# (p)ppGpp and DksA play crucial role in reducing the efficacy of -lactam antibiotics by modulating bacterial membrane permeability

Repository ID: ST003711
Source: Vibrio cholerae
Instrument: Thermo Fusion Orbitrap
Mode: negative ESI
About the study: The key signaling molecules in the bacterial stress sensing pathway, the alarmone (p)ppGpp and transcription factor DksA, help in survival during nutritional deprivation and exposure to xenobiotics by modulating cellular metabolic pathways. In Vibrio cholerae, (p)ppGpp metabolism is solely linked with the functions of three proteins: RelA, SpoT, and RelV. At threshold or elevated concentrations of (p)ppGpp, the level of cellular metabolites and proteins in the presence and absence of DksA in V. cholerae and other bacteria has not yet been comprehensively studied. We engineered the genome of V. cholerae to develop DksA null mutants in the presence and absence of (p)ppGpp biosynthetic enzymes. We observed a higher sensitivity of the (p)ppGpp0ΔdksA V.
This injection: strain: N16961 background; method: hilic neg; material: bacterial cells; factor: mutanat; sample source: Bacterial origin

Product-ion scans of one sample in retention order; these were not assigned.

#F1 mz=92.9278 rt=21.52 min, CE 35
strong (>30%): 59.0134 64.0063 65.0141 70.0595

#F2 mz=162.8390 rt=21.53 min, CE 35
strong (>30%): 61.9880
medium (5-30%): 62.8856 120.0187 162.8387

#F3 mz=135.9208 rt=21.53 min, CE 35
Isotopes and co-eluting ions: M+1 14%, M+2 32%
strong (>30%): 61.9880
medium (5-30%): 55.2662 57.9923 84.3351 94.1475 106.4846

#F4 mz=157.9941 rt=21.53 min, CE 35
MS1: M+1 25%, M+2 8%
strong (>30%): 59.0135 60.0169
weak (<5%): 63.0724

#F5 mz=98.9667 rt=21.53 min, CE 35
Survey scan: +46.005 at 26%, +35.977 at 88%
strong (>30%): 60.9928
medium (5-30%): 52.0701 53.5335 68.9792 80.6409 86.4931 89.3939

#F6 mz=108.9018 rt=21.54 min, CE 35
strong (>30%): 60.6833 61.4682 63.0538 65.8707 87.3731 87.5157 95.5754

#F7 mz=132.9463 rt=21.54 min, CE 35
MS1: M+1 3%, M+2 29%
strong (>30%): 59.0135
medium (5-30%): 51.0471 53.0375 130.8871

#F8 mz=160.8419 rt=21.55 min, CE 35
strong (>30%): 59.0134 60.0168 60.9927 72.9693 75.9727 151.1384 160.8414

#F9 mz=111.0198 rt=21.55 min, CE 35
strong (>30%): 50.1911 53.9810 56.0455 68.7712 78.7261 87.1322 111.0197

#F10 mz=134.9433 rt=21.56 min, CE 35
strong (>30%): 52.1555 59.0134 65.2875 107.0497 107.2438

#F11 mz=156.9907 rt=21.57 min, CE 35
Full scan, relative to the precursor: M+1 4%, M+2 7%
strong (>30%): 59.0135

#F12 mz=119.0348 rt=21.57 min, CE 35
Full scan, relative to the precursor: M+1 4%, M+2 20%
strong (>30%): 59.0135

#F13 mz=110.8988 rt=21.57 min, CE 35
strong (>30%): 52.9273 56.0425 59.0885 97.9122

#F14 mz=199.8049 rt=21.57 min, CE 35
strong (>30%): 162.8386 164.8356 199.8044
medium (5-30%): 52.9553 61.9879 105.8463 107.9691 120.0878 136.8929

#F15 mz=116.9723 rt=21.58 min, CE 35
strong (>30%): 59.0133 76.0407 99.9254 106.0730

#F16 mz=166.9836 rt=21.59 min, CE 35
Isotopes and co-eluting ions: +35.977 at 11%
strong (>30%): 55.4202 62.6215 64.9906 67.5750 74.4237 83.2006 85.6680 89.1335 115.5719 118.1962 148.9727

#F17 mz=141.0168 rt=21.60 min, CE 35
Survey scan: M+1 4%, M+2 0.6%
strong (>30%): 59.0135

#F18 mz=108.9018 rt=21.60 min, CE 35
strong (>30%): 78.8954 82.0785 89.8674

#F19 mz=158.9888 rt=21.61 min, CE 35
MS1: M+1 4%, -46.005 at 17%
strong (>30%): 59.0135
medium (5-30%): 61.0178
weak (<5%): 60.0167 60.9927

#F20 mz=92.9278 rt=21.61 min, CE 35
strong (>30%): 59.0134 65.0141 91.0055

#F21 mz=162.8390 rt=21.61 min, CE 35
strong (>30%): 61.9880
medium (5-30%): 65.9304 83.9436 83.9827 92.8640 162.8387

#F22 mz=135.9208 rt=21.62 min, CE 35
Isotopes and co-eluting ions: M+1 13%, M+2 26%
strong (>30%): 61.9881
medium (5-30%): 56.2316 57.2713 85.3315 86.7218 101.2022 118.5419

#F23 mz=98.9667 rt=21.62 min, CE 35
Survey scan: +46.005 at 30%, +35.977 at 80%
strong (>30%): 60.9927 61.6991
medium (5-30%): 50.7335 53.1907 54.4032 54.5110 63.0975 79.0128 81.3973

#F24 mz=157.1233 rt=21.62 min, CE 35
strong (>30%): 59.0135

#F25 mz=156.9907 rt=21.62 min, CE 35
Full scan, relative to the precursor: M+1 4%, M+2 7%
strong (>30%): 59.0135

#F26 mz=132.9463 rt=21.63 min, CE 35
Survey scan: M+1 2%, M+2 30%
strong (>30%): 59.0136
medium (5-30%): 86.9102 95.0097 97.9897

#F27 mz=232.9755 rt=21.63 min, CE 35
strong (>30%): 59.0135 154.9468
medium (5-30%): 53.9230 90.9351 94.9246 161.0603 166.9711 172.9574 205.1596

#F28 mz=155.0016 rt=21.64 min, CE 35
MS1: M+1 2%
strong (>30%): 59.0135
weak (<5%): 76.9695

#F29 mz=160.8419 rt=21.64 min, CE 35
strong (>30%): 59.0133 60.9927 82.8961 127.0233 160.8416

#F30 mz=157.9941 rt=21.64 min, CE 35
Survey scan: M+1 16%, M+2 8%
strong (>30%): 59.0135 60.0168

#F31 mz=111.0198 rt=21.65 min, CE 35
strong (>30%): 58.7770 69.1849 73.4801 75.6728 86.9467 91.0173 101.4673 105.7405

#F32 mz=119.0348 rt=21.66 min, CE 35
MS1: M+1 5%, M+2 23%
strong (>30%): 59.0135

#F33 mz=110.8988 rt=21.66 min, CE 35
strong (>30%): 56.4883 70.8723 77.8381 79.3727 79.5767 84.3339 89.4438 96.9132

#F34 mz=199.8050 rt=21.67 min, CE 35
strong (>30%): 61.9878 162.8390 164.8361
medium (5-30%): 51.9059 53.0571 65.9060 72.9773 126.0021 199.8043

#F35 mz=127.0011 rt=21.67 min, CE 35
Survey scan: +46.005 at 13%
strong (>30%): 59.0135
medium (5-30%): 52.2415 61.1762 62.6732 90.1801

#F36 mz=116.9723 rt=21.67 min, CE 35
strong (>30%): 59.0134 73.0290 98.1028 99.9253 104.1066

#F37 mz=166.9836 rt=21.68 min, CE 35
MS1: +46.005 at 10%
strong (>30%): 80.0966 106.1470 148.9723 166.9843

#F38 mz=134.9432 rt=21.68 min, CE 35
strong (>30%): 59.0133 78.9334 87.0360 99.9251 107.0497

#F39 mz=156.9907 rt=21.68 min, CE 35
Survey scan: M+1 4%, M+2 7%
strong (>30%): 59.0135

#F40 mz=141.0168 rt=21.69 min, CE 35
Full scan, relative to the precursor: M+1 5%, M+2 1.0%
strong (>30%): 59.0135

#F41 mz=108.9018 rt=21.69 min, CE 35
strong (>30%): 50.9055 51.7565 52.1532 57.4331 64.3169 65.8049 67.0297 67.4180 68.3959 74.1552 74.9718 82.7823 89.4511 102.6484

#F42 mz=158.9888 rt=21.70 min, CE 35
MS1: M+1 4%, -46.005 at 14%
strong (>30%): 59.0135
medium (5-30%): 61.0178
weak (<5%): 60.0168 60.9927

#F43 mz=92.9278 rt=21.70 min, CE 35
strong (>30%): 54.9111 59.0135 65.0140 65.9016 65.9982 69.0501

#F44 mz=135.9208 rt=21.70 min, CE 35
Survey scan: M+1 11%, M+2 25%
strong (>30%): 61.9880
medium (5-30%): 50.1107 55.7179 55.9775 60.7593 63.5922 65.4233 66.1249 103.3122

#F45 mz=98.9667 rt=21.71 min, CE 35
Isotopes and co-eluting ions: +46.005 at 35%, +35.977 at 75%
strong (>30%): 50.8603 53.6172 53.7258 53.9195 60.9926 80.2810 88.5862 91.5224 96.1346

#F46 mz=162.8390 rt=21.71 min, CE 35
strong (>30%): 61.9881
medium (5-30%): 51.1331 54.1042 65.0821 71.3746 79.2944 82.8257 105.8315 114.1101 124.6888

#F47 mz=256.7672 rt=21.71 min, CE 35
strong (>30%): 59.0135 108.9016
medium (5-30%): 86.0454 150.0007 183.8396 219.2625

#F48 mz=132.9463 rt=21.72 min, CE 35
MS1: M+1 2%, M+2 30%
strong (>30%): 59.0135
medium (5-30%): 51.3029 72.3852 73.7384

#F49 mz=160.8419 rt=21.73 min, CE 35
strong (>30%): 59.0134 65.9240 109.0193 160.8414

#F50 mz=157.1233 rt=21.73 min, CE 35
strong (>30%): 59.0135

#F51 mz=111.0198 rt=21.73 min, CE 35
strong (>30%): 57.8142 58.5920 59.3441 63.1854 65.3484

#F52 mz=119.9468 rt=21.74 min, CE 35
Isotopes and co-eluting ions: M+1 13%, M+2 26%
strong (>30%): 59.0135
medium (5-30%): 60.0168

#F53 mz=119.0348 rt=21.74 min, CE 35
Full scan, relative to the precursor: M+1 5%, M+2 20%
strong (>30%): 59.0135

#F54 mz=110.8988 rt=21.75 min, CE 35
strong (>30%): 79.0375 83.0811 87.0055

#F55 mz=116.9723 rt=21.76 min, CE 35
strong (>30%): 59.0134 64.9150 73.0290 99.9253

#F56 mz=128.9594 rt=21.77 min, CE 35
strong (>30%): 50.0646 51.0453 63.0995 69.0801 69.7140

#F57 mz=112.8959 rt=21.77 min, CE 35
strong (>30%): 61.7998 66.0852 68.9953 94.5247 106.8009

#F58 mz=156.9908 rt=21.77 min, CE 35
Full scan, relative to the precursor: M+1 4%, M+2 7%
strong (>30%): 59.0135

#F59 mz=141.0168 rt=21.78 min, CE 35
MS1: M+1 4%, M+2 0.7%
strong (>30%): 59.0135

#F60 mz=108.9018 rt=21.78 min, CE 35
strong (>30%): 50.6720 58.2487 60.2555 62.5998 96.5117

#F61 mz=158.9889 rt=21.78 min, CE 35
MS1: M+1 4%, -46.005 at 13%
strong (>30%): 59.0135
weak (<5%): 60.0168 60.9926 61.0175

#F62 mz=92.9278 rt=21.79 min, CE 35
strong (>30%): 59.0134 65.0140 65.9979 81.8754 83.0221

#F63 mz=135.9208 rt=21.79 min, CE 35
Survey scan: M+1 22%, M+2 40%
strong (>30%): 61.9880
medium (5-30%): 60.1716 65.0839 72.8733 79.5233 81.1968 91.2358 92.2750 132.8960

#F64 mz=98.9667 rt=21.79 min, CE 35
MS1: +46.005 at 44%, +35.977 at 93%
strong (>30%): 51.0818 60.9927 80.1053 86.0239

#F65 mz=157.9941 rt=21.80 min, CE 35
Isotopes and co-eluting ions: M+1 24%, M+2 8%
strong (>30%): 59.0135
medium (5-30%): 60.0168

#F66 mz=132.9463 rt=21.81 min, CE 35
strong (>30%): 59.0135
medium (5-30%): 55.0235 70.0073 82.0307 86.0021

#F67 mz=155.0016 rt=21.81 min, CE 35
strong (>30%): 59.0135
weak (<5%): 76.9696

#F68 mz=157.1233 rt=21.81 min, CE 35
strong (>30%): 59.0135

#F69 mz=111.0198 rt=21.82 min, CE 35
strong (>30%): 50.4905 52.6751 55.4108 57.0576 73.8212 75.6294 81.5572 106.5666

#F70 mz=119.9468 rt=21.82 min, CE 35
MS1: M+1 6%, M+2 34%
strong (>30%): 59.0135
medium (5-30%): 60.0168

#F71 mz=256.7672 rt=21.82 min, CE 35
strong (>30%): 59.0135 108.9016
medium (5-30%): 136.1709 166.0209

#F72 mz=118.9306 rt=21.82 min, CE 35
strong (>30%): 59.0135

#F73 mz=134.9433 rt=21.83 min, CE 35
strong (>30%): 52.0062 59.0135 82.9727 107.0498 116.8521

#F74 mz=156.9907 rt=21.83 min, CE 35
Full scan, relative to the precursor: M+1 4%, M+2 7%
strong (>30%): 59.0135

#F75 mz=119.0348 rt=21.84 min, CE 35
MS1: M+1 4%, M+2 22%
strong (>30%): 59.0135

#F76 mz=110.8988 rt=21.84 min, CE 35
strong (>30%): 56.8705 58.7023 59.0592 61.3133 68.7042 74.5413 75.6856 84.4637 91.5554

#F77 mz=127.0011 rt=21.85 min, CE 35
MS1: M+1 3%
strong (>30%): 59.0135
medium (5-30%): 71.9480 75.8279 79.7948 81.2862 86.6441 95.5675 107.5201 113.8151

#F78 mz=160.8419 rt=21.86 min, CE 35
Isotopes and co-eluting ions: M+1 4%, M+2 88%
strong (>30%): 54.8912 59.0134 61.0175 125.9530 151.1110 160.8414

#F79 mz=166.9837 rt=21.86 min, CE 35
strong (>30%): 59.5988 130.6209 148.9727 150.0055

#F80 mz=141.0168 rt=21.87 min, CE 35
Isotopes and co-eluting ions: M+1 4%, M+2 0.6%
strong (>30%): 59.0135

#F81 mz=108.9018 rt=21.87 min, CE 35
strong (>30%): 53.2303 55.4938 100.5623

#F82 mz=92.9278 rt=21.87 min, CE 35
strong (>30%): 59.0134 64.0062 65.0141 65.0171 77.1050

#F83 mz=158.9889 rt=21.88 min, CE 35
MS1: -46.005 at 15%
strong (>30%): 59.0135
weak (<5%): 60.0167 61.0176

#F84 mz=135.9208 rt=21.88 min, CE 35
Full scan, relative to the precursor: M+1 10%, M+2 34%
strong (>30%): 61.9881
medium (5-30%): 52.5465 55.3291 57.7787 69.0774 69.6605 76.7779 78.5315 80.5021 122.2369 123.5067

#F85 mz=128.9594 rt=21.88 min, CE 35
strong (>30%): 65.9158 95.8857 99.9802

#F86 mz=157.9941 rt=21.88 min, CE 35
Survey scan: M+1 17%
strong (>30%): 59.0135
medium (5-30%): 60.0168

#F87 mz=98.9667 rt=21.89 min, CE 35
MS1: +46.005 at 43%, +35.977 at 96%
strong (>30%): 55.4277 58.2272 60.9926 62.5284 65.1570 66.8820 68.2299 68.7718 71.7624

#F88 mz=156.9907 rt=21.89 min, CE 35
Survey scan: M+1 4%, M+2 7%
strong (>30%): 59.0135

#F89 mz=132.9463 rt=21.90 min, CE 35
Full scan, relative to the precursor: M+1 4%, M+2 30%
strong (>30%): 59.0133 61.1161 88.0706 119.7500
medium (5-30%): 55.1736 68.3288 73.7608 75.4185 76.7149 77.6863 93.8466 112.4370 117.6234 127.3468

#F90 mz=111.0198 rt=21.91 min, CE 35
strong (>30%): 51.6309 61.1534 78.6136 84.3964 85.7909 104.8609

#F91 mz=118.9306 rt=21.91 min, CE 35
strong (>30%): 59.0135
